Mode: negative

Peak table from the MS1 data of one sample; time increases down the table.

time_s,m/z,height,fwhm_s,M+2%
900,178.860,1.6e1,3,-
901,406.273,3.3e1,8,-
901,684.510,1.6e1,7,-
901,264.165,1.5e1,5,-
902,481.323,2.6e1,10,-
902,486.289,1.9e1,14,-
902,161.861,1.2e1,6,-
903,479.366,2.4e1,4,-
903,493.103,1.3e1,4,-
903,200.854,3.2e1,10,-
903,208.828,2.8e1,5,-
903,160.844,2.6e1,5,-
903,112.984,2.2e1,12,-
903,214.815,1.1e1,4,-
904,125.929,2.9e1,9,-
904,903.701,2.2e1,3,-
904,697.490,2.2e1,4,-
904,465.335,3.6e1,9,-
904,713.193,2.0e1,3,-
904,466.332,1.4e1,5,-
905,572.426,1.8e1,7,-
905,723.539,9.1e0,5,-
905,234.819,1.8e1,4,-
906,352.285,1.6e1,4,-
906,926.238,1.5e1,6,-
906,523.362,1.1e1,3,-
906,199.848,4.6e1,8,-
906,176.827,1.6e1,5,-
906,118.926,1.3e1,7,-
906,183.861,1.1e1,4,-
907,144.923,1.3e1,4,-
907,465.339,3.0e1,4,-
907,456.134,8.1e0,4,-
908,163.863,1.4e1,7,-
908,249.156,1.1e1,7,-
908,117.926,5.4e1,17,-
908,136.873,2.6e1,6,-
908,697.479,2.5e1,4,-
908,199.805,1.6e1,8,-
909,406.264,3.5e1,6,-
